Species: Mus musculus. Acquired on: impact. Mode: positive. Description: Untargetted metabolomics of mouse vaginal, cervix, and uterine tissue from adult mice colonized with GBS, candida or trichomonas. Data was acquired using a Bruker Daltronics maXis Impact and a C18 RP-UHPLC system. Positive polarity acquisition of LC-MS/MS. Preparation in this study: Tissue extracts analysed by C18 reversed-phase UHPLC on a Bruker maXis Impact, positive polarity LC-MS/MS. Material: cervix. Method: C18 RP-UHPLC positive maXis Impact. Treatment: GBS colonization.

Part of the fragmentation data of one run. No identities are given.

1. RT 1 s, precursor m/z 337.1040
294.9182 : 1.000
312.9279 : 0.788
308.9077 : 0.311
290.8982 : 0.250
337.1034 : 0.223
295.9169 : 0.185
276.9086 : 0.182
296.9145 : 0.162
313.9277 : 0.147
317.9337 : 0.111
314.9258 : 0.108
299.9042 : 0.098
277.9090 : 0.095
269.9198 : 0.094
313.2003 : 0.085
286.9280 : 0.082
326.9152 : 0.074
260.9106 : 0.068
332.2249 : 0.065
258.8960 : 0.064
331.2176 : 0.055

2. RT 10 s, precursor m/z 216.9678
200.9454 : 1.000
215.0217 : 0.347
191.9441 : 0.330
158.9268 : 0.302
194.9482 : 0.265
197.0127 : 0.265
84.9617 : 0.229
202.9496 : 0.229
210.9461 : 0.177
193.9480 : 0.168

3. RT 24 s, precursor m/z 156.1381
142.9837 : 1.000
133.9798 : 0.355
125.0029 : 0.200
103.9962 : 0.193
78.9984 : 0.179
97.0082 : 0.178
106.9925 : 0.117
143.9798 : 0.105
115.9670 : 0.079
152.9539 : 0.066
134.9403 : 0.063
116.9775 : 0.063
153.0052 : 0.048
136.9275 : 0.045
106.9631 : 0.044

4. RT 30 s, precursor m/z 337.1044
294.9188 : 1.000
312.9281 : 0.654
308.9079 : 0.396
276.9104 : 0.316
290.8964 : 0.225
337.1016 : 0.210
295.9158 : 0.189
331.2124 : 0.157
313.9295 : 0.133
296.9160 : 0.121
317.9330 : 0.101
314.9267 : 0.093
277.9031 : 0.078
258.8936 : 0.068
242.9240 : 0.064
278.9055 : 0.063
309.9092 : 0.061
299.9039 : 0.060
315.9261 : 0.059
252.8706 : 0.059
271.9101 : 0.057
242.9452 : 0.053
310.9065 : 0.053
311.9042 : 0.051
326.9133 : 0.051

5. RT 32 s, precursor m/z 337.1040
294.9183 : 1.000
312.9288 : 0.839
308.9063 : 0.317
290.8997 : 0.273
299.9020 : 0.202
337.1068 : 0.198
295.9155 : 0.152
331.2129 : 0.144
276.9084 : 0.134
258.9027 : 0.127
269.9196 : 0.126
314.9317 : 0.116
309.8972 : 0.087
313.9359 : 0.080
292.8974 : 0.077
296.9134 : 0.076
326.9173 : 0.075
300.9116 : 0.069
291.8966 : 0.068
286.9313 : 0.066
297.9039 : 0.062
329.8866 : 0.059
317.9325 : 0.053

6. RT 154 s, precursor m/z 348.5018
269.9187 : 1.000
296.9245 : 0.525
336.9126 : 0.500
290.9008 : 0.491
299.9039 : 0.470
308.9081 : 0.411
320.8797 : 0.365
329.8882 : 0.365
232.9329 : 0.352
300.9139 : 0.343

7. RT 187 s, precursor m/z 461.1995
461.1995 : 1.000
459.1830 : 0.207
428.8415 : 0.091
350.8729 : 0.040
368.8917 : 0.038
446.8704 : 0.036

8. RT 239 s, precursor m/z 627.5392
624.0315 : 1.000
625.0383 : 0.207
542.0128 : 0.121
86.0963 : 0.095
110.0713 : 0.072
286.1395 : 0.070
185.1311 : 0.066
155.0800 : 0.055
159.0766 : 0.055
623.0287 : 0.053
480.0063 : 0.052
131.0831 : 0.050
171.1108 : 0.049
72.0836 : 0.048
143.1171 : 0.046
416.2953 : 0.042
560.0184 : 0.042
624.3867 : 0.040
258.1107 : 0.039
512.2874 : 0.037
622.0400 : 0.037
120.0804 : 0.035

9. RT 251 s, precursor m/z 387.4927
336.9126 : 1.000
364.9117 : 0.680
318.9073 : 0.587
346.8970 : 0.478
328.8909 : 0.371
202.1050 : 0.346
329.8825 : 0.304
382.9190 : 0.290
299.9066 : 0.281
330.8842 : 0.278
262.9137 : 0.248
354.9294 : 0.248
310.8895 : 0.227
290.9128 : 0.214
368.8860 : 0.202
346.8613 : 0.195
372.8792 : 0.183
338.9145 : 0.179

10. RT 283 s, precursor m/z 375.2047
375.2027 : 1.000
354.8835 : 0.137
135.0641 : 0.126
373.1883 : 0.103
290.8991 : 0.096
372.8915 : 0.085
308.9069 : 0.057
338.8880 : 0.051
351.8719 : 0.044
331.2153 : 0.043
356.8874 : 0.041

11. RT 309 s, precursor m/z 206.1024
174.9848 : 1.000
84.9600 : 0.311
156.9735 : 0.200
184.9680 : 0.179
158.9883 : 0.107
193.9526 : 0.086
200.9476 : 0.079
192.9928 : 0.077
206.1012 : 0.065
138.9613 : 0.063
120.9534 : 0.062
202.9781 : 0.058
122.9691 : 0.055

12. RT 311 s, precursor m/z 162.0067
114.0391 : 1.000
123.0443 : 0.413
142.0161 : 0.237
105.0344 : 0.212
156.0338 : 0.208
124.0079 : 0.187
160.0270 : 0.163
138.0214 : 0.133
110.0365 : 0.126
96.0284 : 0.125
142.9828 : 0.113
101.0314 : 0.107
97.9929 : 0.084
116.0017 : 0.071
56.9684 : 0.051
142.0743 : 0.051
138.0708 : 0.049

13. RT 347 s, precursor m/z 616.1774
616.1772 : 1.000
557.1631 : 0.273
558.1688 : 0.099
614.1813 : 0.068
555.1683 : 0.023
559.1674 : 0.015
498.1497 : 0.009
556.1716 : 0.007

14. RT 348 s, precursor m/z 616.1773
616.1774 : 1.000
557.1638 : 0.324
558.1664 : 0.127
614.1824 : 0.071
559.1683 : 0.023
555.1689 : 0.022
498.1497 : 0.012
556.1699 : 0.009
543.1462 : 0.007

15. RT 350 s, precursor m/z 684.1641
656.1699 : 1.000
594.1696 : 0.476
657.1727 : 0.471
521.1398 : 0.441
595.1700 : 0.178
522.1440 : 0.161
612.1777 : 0.116
658.1730 : 0.080
579.1441 : 0.076
539.1503 : 0.074
654.1732 : 0.073
498.1511 : 0.065
638.1641 : 0.064
519.1429 : 0.045
550.1772 : 0.040
613.1810 : 0.037
499.1531 : 0.035
659.1793 : 0.033
657.0859 : 0.030
540.1542 : 0.030
596.1752 : 0.029
655.1760 : 0.028
639.1668 : 0.026
551.1923 : 0.024
523.1499 : 0.024
592.1750 : 0.022
593.1621 : 0.022
656.0170 : 0.022

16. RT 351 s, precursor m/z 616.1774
616.1773 : 1.000
557.1636 : 0.339
558.1664 : 0.125
614.1821 : 0.069
555.1676 : 0.024
559.1694 : 0.022
498.1494 : 0.012
556.1719 : 0.009
543.1469 : 0.007

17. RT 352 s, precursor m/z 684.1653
656.1704 : 1.000
521.1411 : 0.474
594.1717 : 0.465
657.1719 : 0.431
595.1741 : 0.214
522.1434 : 0.210
612.1802 : 0.167
539.1514 : 0.124
654.1718 : 0.088
579.1411 : 0.087
658.1725 : 0.076
638.1600 : 0.074
498.1548 : 0.069
613.1834 : 0.062
592.1702 : 0.058
596.1712 : 0.040
550.1779 : 0.040
681.4653 : 0.037
616.1708 : 0.034
639.1623 : 0.033
540.1541 : 0.033
680.4652 : 0.033
655.1736 : 0.032
519.1409 : 0.030
500.1736 : 0.030
593.1682 : 0.030
499.1521 : 0.023
521.0325 : 0.023

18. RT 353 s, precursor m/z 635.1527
616.1771 : 1.000
617.1793 : 0.363
557.1681 : 0.156
614.1810 : 0.094
635.1492 : 0.086
618.1840 : 0.078
558.1713 : 0.069
633.1782 : 0.055
632.1732 : 0.054
559.1686 : 0.037
631.1359 : 0.031
613.1241 : 0.026
628.1505 : 0.026
616.0831 : 0.021
627.1362 : 0.021
573.1561 : 0.021
494.8134 : 0.021
619.1838 : 0.021

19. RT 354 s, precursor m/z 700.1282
672.1348 : 1.000
690.1454 : 0.832
184.0737 : 0.498
673.1372 : 0.488
691.1481 : 0.402
663.6295 : 0.136
692.1465 : 0.126
663.1331 : 0.118
654.1278 : 0.075
688.1490 : 0.074
670.1367 : 0.064
674.1413 : 0.061
644.0126 : 0.051
628.1476 : 0.036
616.1818 : 0.032
664.1293 : 0.032
660.1456 : 0.032
604.1451 : 0.030
631.1331 : 0.029
629.1382 : 0.026
692.0933 : 0.025

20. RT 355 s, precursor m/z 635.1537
616.1779 : 1.000
617.1797 : 0.456
557.1630 : 0.171
633.1765 : 0.141
618.1755 : 0.104
635.1530 : 0.066
558.1688 : 0.063
616.1094 : 0.062
615.1820 : 0.050
614.1831 : 0.040
632.1683 : 0.039
619.1785 : 0.034
604.1357 : 0.030
617.0444 : 0.030
613.1129 : 0.027
573.1610 : 0.027
631.1379 : 0.024
615.9730 : 0.023

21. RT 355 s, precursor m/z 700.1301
690.1461 : 1.000
672.1379 : 0.902
184.0728 : 0.650
673.1435 : 0.345
691.1500 : 0.334
663.1272 : 0.088
688.1476 : 0.081
692.1539 : 0.069
663.6332 : 0.068
674.1404 : 0.061
644.0165 : 0.052
654.1318 : 0.049
670.1349 : 0.045
664.1420 : 0.041
185.0775 : 0.039
646.1508 : 0.037
690.0338 : 0.035
631.1224 : 0.031
428.8309 : 0.030
632.1706 : 0.029
673.0431 : 0.028
610.1271 : 0.027
676.1214 : 0.027
694.1537 : 0.027

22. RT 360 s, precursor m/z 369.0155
337.0735 : 1.000
115.9774 : 0.593
329.0578 : 0.540
346.0789 : 0.417
97.9677 : 0.302
325.0771 : 0.285
151.9994 : 0.252
58.9626 : 0.186
316.0710 : 0.149
133.9873 : 0.138
120.9800 : 0.122
247.9276 : 0.111
328.0659 : 0.104
198.9690 : 0.100
318.0695 : 0.100
323.0531 : 0.096
337.0319 : 0.096

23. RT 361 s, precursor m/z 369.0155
337.0751 : 1.000
97.9670 : 0.289
115.9762 : 0.272
133.9870 : 0.241
346.0758 : 0.240
325.0795 : 0.220
151.9990 : 0.209
58.9626 : 0.202
328.0662 : 0.178
329.0567 : 0.177
338.0724 : 0.117
329.8887 : 0.114
136.9922 : 0.110
216.9774 : 0.104
355.9538 : 0.102
247.9301 : 0.097
297.9854 : 0.094
193.9489 : 0.093

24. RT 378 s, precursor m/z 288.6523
184.0724 : 1.000
125.0001 : 0.320
154.9399 : 0.268
172.9517 : 0.236
240.0978 : 0.230
228.9762 : 0.227
190.9617 : 0.211
216.9774 : 0.201
198.9708 : 0.194
112.9912 : 0.182
86.0952 : 0.181
104.1074 : 0.170
136.9309 : 0.159
149.0121 : 0.145
131.0015 : 0.144
118.9204 : 0.113
185.0738 : 0.110
258.0390 : 0.106
210.9669 : 0.101
249.1848 : 0.084
139.0312 : 0.083

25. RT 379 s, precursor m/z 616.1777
616.1774 : 1.000
557.1642 : 0.266
558.1695 : 0.110
614.1760 : 0.088
540.0070 : 0.045
559.1677 : 0.030
555.1694 : 0.028
572.1537 : 0.028
558.0207 : 0.017
498.1478 : 0.017
477.9901 : 0.016
556.1743 : 0.016
573.1512 : 0.011
558.0976 : 0.011
415.9702 : 0.011
614.0937 : 0.010
413.9816 : 0.009
459.8216 : 0.009
371.9670 : 0.008

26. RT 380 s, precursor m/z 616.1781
616.1769 : 1.000
557.1628 : 0.275
558.1671 : 0.084
614.1760 : 0.066
540.0013 : 0.044
572.1597 : 0.027
477.9877 : 0.025
555.1695 : 0.019
557.0809 : 0.017
573.1531 : 0.017
559.1723 : 0.016
456.0030 : 0.012
475.9904 : 0.011
498.1546 : 0.010
558.0172 : 0.010
393.9527 : 0.009
556.1821 : 0.009
557.2393 : 0.009

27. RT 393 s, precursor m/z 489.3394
489.3404 : 1.000
419.1784 : 0.131
437.1874 : 0.119
428.8538 : 0.052
446.8600 : 0.033
401.1641 : 0.029
184.0724 : 0.023
438.1936 : 0.023
420.1834 : 0.022
430.8511 : 0.022
464.8700 : 0.017
368.8828 : 0.016

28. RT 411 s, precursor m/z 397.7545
85.0291 : 1.000
341.2693 : 0.233
144.1022 : 0.174
337.2049 : 0.097
239.2373 : 0.064
86.0315 : 0.033
95.0866 : 0.031
342.2722 : 0.023
184.0712 : 0.023
163.0164 : 0.023
257.2459 : 0.022
129.0768 : 0.022

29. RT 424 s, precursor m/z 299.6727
184.0722 : 1.000
190.9638 : 0.778
154.9409 : 0.773
104.1070 : 0.744
136.9301 : 0.625
172.9518 : 0.551
216.9778 : 0.391
228.9782 : 0.353
125.0005 : 0.280
210.9677 : 0.264
112.9905 : 0.253
131.0012 : 0.246
230.9297 : 0.234
266.9465 : 0.209
198.9673 : 0.197
248.9400 : 0.193
246.9898 : 0.170
162.9455 : 0.147
149.0125 : 0.146
192.9557 : 0.139
240.0979 : 0.134
86.0979 : 0.116
212.9215 : 0.113
258.0415 : 0.104
180.9577 : 0.102
250.9354 : 0.100
118.9224 : 0.099
276.9387 : 0.097

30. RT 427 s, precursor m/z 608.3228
605.4244 : 1.000
606.4256 : 0.366
104.1070 : 0.217
562.3198 : 0.097
608.3222 : 0.078
184.0740 : 0.072
506.2909 : 0.069
563.3224 : 0.050
477.2255 : 0.042
465.2366 : 0.037
198.9669 : 0.032
216.9834 : 0.028
503.2429 : 0.028
258.0458 : 0.024
425.3266 : 0.022
524.2991 : 0.021

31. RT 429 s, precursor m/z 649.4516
649.4500 : 1.000
184.0717 : 0.181
647.1998 : 0.049
647.6936 : 0.024

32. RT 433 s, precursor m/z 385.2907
385.2916 : 1.000
337.2052 : 0.137
198.9663 : 0.071
303.1857 : 0.065
163.0143 : 0.062
104.1050 : 0.057
311.1888 : 0.057
332.8951 : 0.056
264.2684 : 0.050
216.9797 : 0.047
339.2253 : 0.042
124.9980 : 0.042
331.2225 : 0.039

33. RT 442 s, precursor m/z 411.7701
371.2664 : 1.000
362.2606 : 0.681
264.2690 : 0.590
216.9769 : 0.503
371.7664 : 0.367
380.2721 : 0.299
258.0382 : 0.270
198.9667 : 0.270
337.2036 : 0.235
180.9567 : 0.220
339.2217 : 0.220
184.0724 : 0.205
362.7616 : 0.197
124.9997 : 0.180
86.0976 : 0.164
357.2346 : 0.142
240.0312 : 0.138
341.1807 : 0.136
372.2693 : 0.132
163.0172 : 0.126
331.2153 : 0.125
345.2119 : 0.122
190.9615 : 0.114
363.2217 : 0.108
162.9475 : 0.104
252.1512 : 0.102
248.1510 : 0.097
359.2439 : 0.092

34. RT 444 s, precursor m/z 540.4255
340.3210 : 1.000
283.2631 : 0.273
341.3233 : 0.226
540.4256 : 0.200
123.1182 : 0.153
184.0773 : 0.109
284.2674 : 0.066
81.0712 : 0.054
102.0898 : 0.050
367.3409 : 0.049
329.8871 : 0.043
366.3398 : 0.042
538.3828 : 0.042
104.1083 : 0.040
362.2597 : 0.040
340.2644 : 0.035
95.0867 : 0.031
499.1709 : 0.030

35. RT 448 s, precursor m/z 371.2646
216.9779 : 1.000
264.2683 : 0.751
198.9680 : 0.671
180.9553 : 0.521
371.2635 : 0.381
258.0391 : 0.359
362.2587 : 0.343
184.0736 : 0.296
162.9470 : 0.279
240.0284 : 0.227
265.2705 : 0.205
190.9629 : 0.192
172.9537 : 0.149
104.1071 : 0.138
362.7665 : 0.133
86.0945 : 0.132
136.9297 : 0.122
124.9980 : 0.102
248.1440 : 0.099
154.9423 : 0.095
139.0292 : 0.090
93.0689 : 0.086
276.0541 : 0.076
120.9761 : 0.069
202.9643 : 0.062
261.1591 : 0.062
330.2353 : 0.060
307.9889 : 0.058

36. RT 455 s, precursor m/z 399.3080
399.3079 : 1.000
337.2052 : 0.123
184.0725 : 0.048
331.2190 : 0.023
355.2155 : 0.022
338.2063 : 0.021
311.1904 : 0.019
329.2001 : 0.019
163.0130 : 0.018
86.0973 : 0.017
124.9990 : 0.017
319.1936 : 0.017
313.2086 : 0.017
198.9664 : 0.014
180.9586 : 0.013
255.9997 : 0.011
311.3010 : 0.011
293.8989 : 0.010
356.2204 : 0.010
181.0266 : 0.009
216.9782 : 0.009
217.1052 : 0.009

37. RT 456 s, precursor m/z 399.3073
399.3083 : 1.000
337.2047 : 0.137
163.0155 : 0.041
184.0728 : 0.028
86.0960 : 0.028
329.2023 : 0.027
331.2126 : 0.025
338.2059 : 0.024
216.9789 : 0.024
311.1873 : 0.021
198.9665 : 0.018
355.2148 : 0.018
319.1900 : 0.017
124.9997 : 0.016
264.2679 : 0.015
181.0272 : 0.014
180.9595 : 0.014
339.2184 : 0.012
258.0412 : 0.012
175.0194 : 0.012
255.9988 : 0.011
283.1903 : 0.010
313.2112 : 0.010
380.2718 : 0.010
293.1772 : 0.009
356.2124 : 0.008
217.1005 : 0.008

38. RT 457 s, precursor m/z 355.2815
355.2822 : 1.000
184.0732 : 0.261
264.2697 : 0.141
185.0751 : 0.060
265.2678 : 0.054
317.1767 : 0.040
303.1859 : 0.037
247.0874 : 0.036
285.1769 : 0.031
329.1965 : 0.030
217.0788 : 0.029

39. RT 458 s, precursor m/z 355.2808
355.2830 : 1.000
303.1843 : 0.399
184.0730 : 0.341
264.2677 : 0.261
265.2691 : 0.101
285.1712 : 0.091
124.9991 : 0.086
185.0755 : 0.085
321.1959 : 0.075
304.1896 : 0.055

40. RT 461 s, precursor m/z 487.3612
487.3592 : 1.000
371.2636 : 0.273
362.2592 : 0.219
264.2700 : 0.197
380.2710 : 0.142
371.7688 : 0.130
184.0709 : 0.096
485.1113 : 0.070
362.7643 : 0.061
258.0387 : 0.052
216.9745 : 0.050
198.9662 : 0.047
270.1616 : 0.037
421.2095 : 0.037
240.0325 : 0.036
302.8885 : 0.035
162.9490 : 0.034
261.1548 : 0.031
437.2177 : 0.031

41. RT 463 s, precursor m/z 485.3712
371.2635 : 1.000
184.0722 : 0.798
362.2635 : 0.797
371.7670 : 0.671
264.2669 : 0.443
216.9765 : 0.405
198.9684 : 0.342
362.7599 : 0.285
258.0403 : 0.283
380.2718 : 0.265
372.2652 : 0.236
380.7700 : 0.219
180.9579 : 0.187
413.2542 : 0.156
86.0957 : 0.129
239.1413 : 0.126
190.9626 : 0.124
265.2729 : 0.123

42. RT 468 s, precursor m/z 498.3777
371.2643 : 1.000
362.2593 : 0.652
371.7645 : 0.603
362.7622 : 0.374
380.2688 : 0.361
264.2674 : 0.288
380.7718 : 0.252
216.9791 : 0.194
198.9687 : 0.167
372.2668 : 0.160
258.0417 : 0.133
184.0709 : 0.111
180.9592 : 0.109
363.2646 : 0.104
240.0294 : 0.098
381.2719 : 0.092
389.2743 : 0.065
441.2217 : 0.065
389.7751 : 0.064
248.1449 : 0.063
86.0966 : 0.059
261.1538 : 0.056
418.2004 : 0.055
436.2110 : 0.054
253.1427 : 0.049
162.9449 : 0.044
239.1448 : 0.042
265.2655 : 0.040

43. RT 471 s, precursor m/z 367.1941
367.1948 : 1.000
216.9761 : 0.102
184.0737 : 0.086
264.2671 : 0.083
267.0880 : 0.082
198.9646 : 0.068
162.9476 : 0.057
209.0464 : 0.046
141.0223 : 0.041
97.9668 : 0.037
201.0449 : 0.034
169.0493 : 0.034

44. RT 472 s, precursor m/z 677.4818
677.4818 : 1.000
184.0721 : 0.622
185.0758 : 0.038

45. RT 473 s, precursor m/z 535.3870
371.2649 : 1.000
362.2617 : 0.451
380.2702 : 0.409
371.7684 : 0.322
362.7597 : 0.209
264.2655 : 0.203
380.7718 : 0.199
258.0415 : 0.164
184.0710 : 0.094
478.3328 : 0.090
216.9794 : 0.088
198.9660 : 0.070
248.1475 : 0.067
389.2794 : 0.064
497.2823 : 0.063
337.2063 : 0.058
363.2702 : 0.055
372.2650 : 0.052
355.2137 : 0.051
381.2782 : 0.047
240.0357 : 0.047
502.3293 : 0.045
265.2683 : 0.041
86.0959 : 0.039
104.1091 : 0.036
253.1409 : 0.036

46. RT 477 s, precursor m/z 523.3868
371.2647 : 1.000
371.7672 : 0.477
362.2607 : 0.459
380.2693 : 0.393
264.2691 : 0.298
362.7629 : 0.232
380.7718 : 0.231
216.9768 : 0.135
198.9674 : 0.128
258.0419 : 0.123
372.2658 : 0.113
184.0725 : 0.112
180.9571 : 0.108
265.2744 : 0.066
436.2132 : 0.066
363.2655 : 0.058
389.2774 : 0.056
86.0967 : 0.050
248.1449 : 0.047
253.1438 : 0.046
261.1570 : 0.044
276.0499 : 0.042
373.2618 : 0.038
240.0280 : 0.034
93.0687 : 0.034
162.9461 : 0.033
239.1451 : 0.032
381.2689 : 0.031

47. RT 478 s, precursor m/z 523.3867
371.2635 : 1.000
362.2610 : 0.559
371.7664 : 0.449
380.2694 : 0.413
264.2674 : 0.243
380.7704 : 0.184
362.7601 : 0.183
216.9783 : 0.172
184.0735 : 0.164
258.0417 : 0.158
372.2680 : 0.155
198.9665 : 0.112
389.2736 : 0.085
520.2679 : 0.073
389.7740 : 0.070
180.9575 : 0.063
436.2128 : 0.059
86.0978 : 0.058
418.1984 : 0.056
363.2588 : 0.054
265.2767 : 0.052
381.2833 : 0.051
372.7630 : 0.045
239.1447 : 0.044
162.9457 : 0.042
253.1414 : 0.040
248.1481 : 0.039
477.2781 : 0.038

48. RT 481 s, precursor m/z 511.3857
371.2655 : 1.000
362.2607 : 0.530
371.7657 : 0.519
380.2698 : 0.384
264.2686 : 0.288
362.7624 : 0.226
380.7720 : 0.198
216.9774 : 0.161
258.0407 : 0.146
184.0726 : 0.126
198.9683 : 0.103
436.2116 : 0.086
372.2669 : 0.078
180.9580 : 0.076
240.0293 : 0.074
363.2667 : 0.070
248.1463 : 0.070
104.1058 : 0.054
389.2731 : 0.053
265.2720 : 0.052
381.2766 : 0.052
276.0546 : 0.049
86.0953 : 0.045
508.5846 : 0.043
253.1407 : 0.041
261.1559 : 0.037
381.7685 : 0.036
509.5820 : 0.033

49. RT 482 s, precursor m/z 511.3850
371.2651 : 1.000
362.2609 : 0.553
371.7666 : 0.478
380.2698 : 0.399
264.2679 : 0.293
362.7616 : 0.236
258.0410 : 0.235
380.7717 : 0.199
198.9672 : 0.163
216.9778 : 0.146
372.2691 : 0.133
184.0735 : 0.115
436.2126 : 0.098
104.1072 : 0.081
180.9576 : 0.081
363.2654 : 0.069
508.5751 : 0.065
418.2018 : 0.060
248.1487 : 0.059
276.0486 : 0.057
162.9450 : 0.052
261.1568 : 0.045
389.2741 : 0.044
477.2711 : 0.042
265.2747 : 0.039
253.1491 : 0.038
350.7336 : 0.034
373.2616 : 0.034

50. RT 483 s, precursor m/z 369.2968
369.2953 : 1.000
216.9785 : 0.289
264.2701 : 0.273
198.9686 : 0.235
180.9576 : 0.168
258.0428 : 0.149
362.2590 : 0.136
162.9470 : 0.113
190.9629 : 0.066
184.0721 : 0.065
154.9396 : 0.056
311.2946 : 0.054
172.9502 : 0.053
248.1458 : 0.052
337.2037 : 0.050
104.1072 : 0.048
240.0318 : 0.047
234.9909 : 0.042
265.2687 : 0.034
341.1977 : 0.034

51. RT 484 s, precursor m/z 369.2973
369.2961 : 1.000
216.9784 : 0.256
198.9689 : 0.204
180.9588 : 0.152
264.2699 : 0.151
258.0362 : 0.134
104.1060 : 0.105
276.0514 : 0.092
184.0706 : 0.082
362.2569 : 0.062
338.2028 : 0.056
86.0981 : 0.055
362.7599 : 0.055
311.2947 : 0.052
337.2067 : 0.049
240.0323 : 0.039
190.9610 : 0.039
239.1421 : 0.037
